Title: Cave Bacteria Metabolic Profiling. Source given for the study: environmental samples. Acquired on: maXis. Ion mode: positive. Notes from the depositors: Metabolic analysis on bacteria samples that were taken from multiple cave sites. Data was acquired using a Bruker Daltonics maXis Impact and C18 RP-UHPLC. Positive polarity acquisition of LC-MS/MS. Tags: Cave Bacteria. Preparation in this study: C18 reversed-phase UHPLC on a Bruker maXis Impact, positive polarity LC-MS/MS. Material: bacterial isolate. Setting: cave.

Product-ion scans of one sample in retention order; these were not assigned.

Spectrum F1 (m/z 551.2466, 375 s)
337.106 14
327.043 6
309.018 5
300.267 23
299.263 100
291.046 5
291.007 15
243.238 7
234.979 12
216.969 8
183.119 9
173.021 12
156.017 5
155.011 21
111.117 5
110.076 5
98.986 6
84.085 5

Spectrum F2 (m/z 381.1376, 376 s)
381.137 100
379.277 19
356.103 13
337.185 12
319.059 19
313.173 13
304.929 19
287.878 13
263.978 14
259.142 13
259.094 14
255.101 15
237.135 13
230.138 13
182.904 12
176.063 14
121.107 12
109.106 18

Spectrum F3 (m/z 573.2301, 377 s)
492.745 13
402.682 15
402.232 13
364.969 15
356.103 14
339.130 14
325.696 16
301.272 19
300.267 29
299.262 100
274.975 70
272.058 14
256.962 19
195.121 14
195.006 13
193.061 13
176.998 22
93.051 15

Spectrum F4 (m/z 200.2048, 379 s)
200.208 32
195.035 25
189.062 96
188.014 20
187.010 19
173.026 21
165.089 100
163.980 30
161.131 22
157.100 24
157.070 50
156.081 61
155.106 18
148.067 37
133.105 29
130.090 24
109.104 18
97.969 20

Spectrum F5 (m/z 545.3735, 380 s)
545.374 100
517.665 8
492.220 8
335.152 8
321.212 7
316.230 9
309.154 7
304.149 10
286.022 7
209.127 8
185.072 8
146.096 8
131.069 9
116.070 7
102.052 8
101.061 9
98.060 9
89.068 8

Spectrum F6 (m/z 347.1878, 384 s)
347.189 100
326.144 10
311.085 9
292.130 10
291.127 25
290.107 11
289.171 10
282.146 10
281.182 12
243.877 9
231.122 11
222.047 10
214.098 10
205.068 9
137.004 10
135.084 9
107.091 10
93.072 9

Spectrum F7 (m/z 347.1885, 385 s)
347.187 100
329.181 7
292.129 7
291.124 13
270.048 6
262.120 11
232.902 7
215.027 7
172.991 6
165.090 9
151.988 6
149.026 7
144.058 7
138.053 6
105.035 6
100.076 7
81.035 7
76.053 7

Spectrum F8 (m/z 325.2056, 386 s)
237.113 14
230.065 5
219.109 6
210.123 13
209.120 100
203.072 5
193.085 5
192.107 9
191.108 30
181.124 10
154.075 8
153.057 20
150.116 6
149.103 9
140.075 5
135.044 7
111.046 19
84.051 6

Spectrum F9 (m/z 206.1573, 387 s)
206.154 7
146.072 5
145.103 6
135.093 6
125.047 5
119.092 5
119.072 5
118.089 5
118.066 9
115.057 6
109.104 7
106.075 16
105.072 100
103.054 21
101.061 6
91.056 6
79.057 12
77.040 9

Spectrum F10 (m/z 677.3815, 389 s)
677.385 100
515.327 14
500.862 9
463.214 13
427.107 8
419.703 10
338.168 8
337.105 9
303.161 8
274.087 10
211.150 9
198.081 9
169.098 10
130.092 9
129.105 8
120.081 9
111.121 13
98.062 9

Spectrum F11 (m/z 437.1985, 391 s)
437.201 100
354.158 31
316.308 31
291.103 31
281.932 35
281.189 30
257.117 34
223.141 29
197.137 33
180.108 29
179.032 29
162.075 28
136.936 28
136.084 30
132.086 27
126.055 33
98.999 27
75.968 27

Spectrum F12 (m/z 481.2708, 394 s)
481.269 100
479.208 9
432.089 7
367.194 7
314.190 7
311.102 11
274.078 9
254.106 16
249.186 7
233.130 8
231.162 9
223.065 7
172.096 12
171.080 8
165.016 7
159.100 8
130.091 7
129.108 7

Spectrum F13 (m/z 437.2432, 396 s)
437.245 100
353.211 8
337.212 14
320.039 8
265.178 10
261.131 8
260.012 8
246.065 9
232.024 8
229.160 8
219.977 8
212.152 9
207.053 13
195.086 9
177.157 9
158.088 16
152.072 8
140.074 8

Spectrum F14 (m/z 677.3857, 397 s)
677.384 100
675.373 4
528.474 3
515.330 10
504.323 3
496.142 3
493.251 3
474.528 3
425.250 3
347.677 3
347.173 3
339.135 3
274.952 3
273.017 3
268.126 3
147.112 3
137.139 3
129.957 3

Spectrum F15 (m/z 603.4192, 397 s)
603.421 100
594.531 7
592.173 6
502.307 7
496.204 7
487.181 6
486.339 7
447.001 7
370.149 6
360.239 7
359.145 7
337.121 8
331.212 6
233.116 6
229.158 7
204.108 7
117.073 7
84.047 8

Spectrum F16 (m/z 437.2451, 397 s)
437.243 100
354.722 8
349.994 8
277.132 9
226.074 8
211.143 9
209.899 9
197.093 10
190.019 9
181.095 10
173.056 10
170.088 10
167.992 10
157.101 8
149.016 9
135.080 10
131.010 8
84.959 8

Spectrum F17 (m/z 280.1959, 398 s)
280.195 49
226.142 6
225.138 22
224.133 100
196.094 11
195.094 29
194.088 6
164.108 7
153.112 6
152.113 15
151.101 7
150.095 13
150.027 5
149.027 13
121.031 5
116.855 5
109.065 7
95.088 5

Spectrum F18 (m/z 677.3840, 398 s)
677.384 100
515.329 13
514.150 6
512.339 6
425.470 6
390.216 6
370.095 8
363.661 7
332.153 6
277.220 6
250.959 6
242.934 6
237.191 6
227.180 7
204.060 6
188.113 6
109.077 6
98.030 6

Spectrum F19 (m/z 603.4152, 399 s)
603.419 100
601.270 9
601.174 7
561.377 10
476.486 8
463.151 7
451.149 8
439.167 7
419.908 7
398.665 8
386.972 8
357.201 13
308.156 7
306.198 7
293.208 7
256.204 7
214.128 7
188.929 7

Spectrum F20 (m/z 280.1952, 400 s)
280.192 24
224.133 36
223.077 17
205.078 11
196.086 17
195.085 32
194.082 22
179.092 23
178.081 49
177.074 22
168.095 20
167.089 100
166.079 29
165.073 22
152.067 14
149.025 11
109.104 12
105.039 11

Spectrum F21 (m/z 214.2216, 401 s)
214.221 100
194.201 7
168.185 7
167.068 8
153.071 7
139.119 11
131.931 7
130.091 13
116.114 8
110.018 7
109.013 8
107.054 7
105.077 9
102.094 17
99.043 7
88.081 7
79.061 8
75.074 7

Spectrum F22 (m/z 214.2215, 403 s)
214.222 100
192.043 8
187.124 8
148.873 8
138.128 9
138.109 8
130.092 18
130.072 10
109.098 8
104.997 8
103.099 10
102.094 30
96.975 8
95.928 9
88.076 15
87.103 11
85.104 8
84.963 10

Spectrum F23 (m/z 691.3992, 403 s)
691.401 100
651.840 3
530.337 6
530.293 3
529.427 3
529.343 8
529.309 7
491.310 3
441.132 3
371.198 3
361.050 3
356.659 3
347.140 3
307.187 4
293.059 3
243.059 3
172.103 4
155.074 3

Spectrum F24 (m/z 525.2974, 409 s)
525.301 100
488.245 8
478.864 9
442.127 9
337.195 10
299.104 8
293.137 9
289.187 9
275.081 8
254.098 14
225.113 12
172.100 18
169.110 9
167.115 9
166.812 8
158.968 8
156.019 10
120.045 8

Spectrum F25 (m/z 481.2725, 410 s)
481.270 100
449.336 7
337.983 7
313.677 7
313.284 10
310.188 7
290.160 7
273.184 7
272.144 7
254.111 11
211.085 8
211.036 7
201.008 8
172.098 16
147.086 8
101.073 8
99.086 7
95.085 8

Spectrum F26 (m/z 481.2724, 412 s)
481.269 100
478.315 6
450.124 6
327.194 6
313.278 8
313.114 7
258.131 7
240.089 10
223.121 6
212.144 6
188.075 6
170.161 6
164.925 6
164.800 6
157.146 7
151.117 6
140.147 6
107.974 8

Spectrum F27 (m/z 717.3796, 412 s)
717.380 100
668.341 15
625.209 15
620.096 15
557.337 19
556.321 42
555.322 56
506.002 17
504.380 15
489.263 14
463.699 18
439.192 19
328.011 15
269.233 17
226.968 16
198.109 15
177.048 27
177.014 14

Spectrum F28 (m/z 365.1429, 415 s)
365.144 100
338.952 14
319.233 27
249.159 13
236.138 16
223.119 14
197.101 13
191.166 13
191.136 13
181.159 16
175.117 14
174.041 13
164.922 13
162.012 13
158.980 15
143.087 14
135.119 14
105.081 17

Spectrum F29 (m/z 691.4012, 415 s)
691.402 100
563.808 4
529.347 12
515.310 4
494.015 4
482.267 5
467.780 4
421.239 6
398.733 5
397.190 4
365.137 9
320.164 4
320.093 4
236.124 4
182.134 4
178.980 4
130.052 4
123.142 5

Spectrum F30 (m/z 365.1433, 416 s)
365.143 100
363.259 11
363.167 10
323.245 8
303.156 8
289.176 16
243.108 11
236.130 9
211.154 7
202.015 8
187.074 8
186.123 8
170.132 8
169.037 8
163.115 9
147.967 10
112.973 8
105.006 9
